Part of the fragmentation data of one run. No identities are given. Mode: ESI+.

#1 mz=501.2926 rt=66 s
strong (>30%): 501.296
medium (5-30%): 59.062
weak (<5%): 484.356 119.088

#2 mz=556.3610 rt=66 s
strong (>30%): 556.365
medium (5-30%): 119.085 263.128 521.414 100.114
weak (<5%): 538.345 467.377 539.411 261.112 327.204 263.137 161.127 230.242 503.396 457.272 393.304 133.087 89.059

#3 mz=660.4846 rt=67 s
strong (>30%): 660.484
medium (5-30%): 643.465 503.306
weak (<5%): 133.080 358.233 89.059 185.184 265.159 175.134

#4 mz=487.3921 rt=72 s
strong (>30%): 487.399 434.376 470.394 452.390 416.355 434.367 442.228 313.257 442.256 416.380
medium (5-30%): 363.099 59.059 281.241 398.340 299.264 358.220 452.370 337.163

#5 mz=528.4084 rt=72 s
strong (>30%): 528.406 511.393
medium (5-30%): 493.390 475.373 358.208
weak (<5%): 133.085 387.255 349.310 385.279 519.869 457.377 371.225 387.275 279.237 429.368 89.059 511.357 81.076

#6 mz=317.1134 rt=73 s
strong (>30%): 317.114 282.252
medium (5-30%): 300.273 246.229 256.965 136.928 98.977 172.943
weak (<5%): 124.122 267.918 264.248 123.117 256.972 236.255

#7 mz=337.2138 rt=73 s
strong (>30%): 59.063 337.212 279.089 133.066
medium (5-30%): 187.115 119.085 216.946 105.073
weak (<5%): 159.110 145.061 277.105

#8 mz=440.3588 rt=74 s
strong (>30%): 440.353 423.325
medium (5-30%): 283.173 133.083 89.057 289.148 229.218 185.190 177.115 273.138
weak (<5%): 115.071 105.070 133.093 131.072 221.143 87.041

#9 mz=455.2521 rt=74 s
strong (>30%): 59.063 455.253

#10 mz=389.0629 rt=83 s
strong (>30%): 195.036
medium (5-30%): 116.968 371.054 389.063 134.979

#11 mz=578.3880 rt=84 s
strong (>30%): 520.337
medium (5-30%): 578.389 184.071 451.164 561.273 502.327 104.107

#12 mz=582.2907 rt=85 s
strong (>30%): 582.292
medium (5-30%): 523.224 388.224 104.106
weak (<5%): 343.193 523.253

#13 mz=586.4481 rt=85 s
strong (>30%): 586.449
medium (5-30%): 415.254 133.088 177.107 527.207 89.060
weak (<5%): 569.444 569.390 527.244 569.423

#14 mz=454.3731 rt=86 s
strong (>30%): 454.370 283.175 437.344
medium (5-30%): 133.085 89.062 177.115 151.098
weak (<5%): 149.021 195.127 239.148 419.296 101.058 177.126 133.101

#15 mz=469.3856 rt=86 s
strong (>30%): 415.360 469.390 433.371 349.161 367.173
medium (5-30%): 291.241 309.249 367.368 433.336 349.150 149.130 397.349
weak (<5%): 349.342 331.342 255.209

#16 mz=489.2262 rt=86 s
strong (>30%): 489.226
medium (5-30%): 59.063 250.115 134.069 472.280 249.118 416.213 133.066
weak (<5%): 416.234 310.178 107.084 119.087

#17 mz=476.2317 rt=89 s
strong (>30%): 431.173 476.231
medium (5-30%): 435.114 419.086
weak (<5%): 375.109

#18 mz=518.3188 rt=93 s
strong (>30%): 518.318
medium (5-30%): 459.244 313.274 146.981
weak (<5%): 86.097

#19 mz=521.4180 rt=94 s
strong (>30%): 184.073 503.331
medium (5-30%): 185.076 104.109 503.402 467.386 124.998 105.110 485.415 338.277
weak (<5%): 166.066 461.178 258.111 391.359 337.266 195.029

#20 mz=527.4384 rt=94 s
strong (>30%): 527.435
medium (5-30%): 59.062 386.268 327.194 133.090
weak (<5%): 195.039 509.286 59.071

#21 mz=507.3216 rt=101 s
strong (>30%): 507.326 496.338
medium (5-30%): 478.326 104.106 459.236 195.035 184.073 459.256 480.293 462.186 498.306 116.964
weak (<5%): 462.277 366.270 86.098 146.981

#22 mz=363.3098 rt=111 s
strong (>30%): 195.122 303.213
medium (5-30%): 133.089 198.984 89.062 303.229 286.234 133.079 167.216 151.095 270.217
weak (<5%): 195.143 109.102 59.063

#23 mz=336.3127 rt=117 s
strong (>30%): 151.096 319.285 336.315
medium (5-30%): 89.061
weak (<5%): 133.086

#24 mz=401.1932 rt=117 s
strong (>30%): 401.193
medium (5-30%): 341.181 289.066
weak (<5%): 319.180 341.202 281.168 281.182 119.086 141.053 342.268

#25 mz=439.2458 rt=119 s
strong (>30%): 319.195
medium (5-30%): 439.245 337.206 379.215

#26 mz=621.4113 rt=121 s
strong (>30%): 621.419
medium (5-30%): 522.356 341.188 561.390 319.200
weak (<5%): 427.359 184.074 561.216 604.352 561.306 427.372 576.430 522.334 522.431 466.196 195.031 427.018

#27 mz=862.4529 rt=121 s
strong (>30%): 372.233
medium (5-30%): 532.336 862.462 845.328
weak (<5%): 845.372 371.051

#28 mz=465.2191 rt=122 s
strong (>30%): 331.144 235.148 237.166 220.122 197.070
medium (5-30%): 377.095 465.220 313.137 213.052 448.231 430.336 259.025 259.008 225.069 223.142 223.158 222.142 345.201

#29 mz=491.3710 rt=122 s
strong (>30%): 435.170 229.003
medium (5-30%): 491.371 183.042 379.107 165.031
weak (<5%): 117.010

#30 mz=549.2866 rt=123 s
strong (>30%): 532.276
medium (5-30%): 59.063 490.238 184.074 119.085 104.109 531.362 195.037 412.183 398.193 120.088 263.127
weak (<5%): 448.183 489.218 105.110 435.161

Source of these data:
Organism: Homo sapiens
Sample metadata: material: serum; clinical group: no significant arthralgia, stayed on therapy; time: baseline; treatment: before aromatase inhibitor therapy; method: positive mode
Dataset: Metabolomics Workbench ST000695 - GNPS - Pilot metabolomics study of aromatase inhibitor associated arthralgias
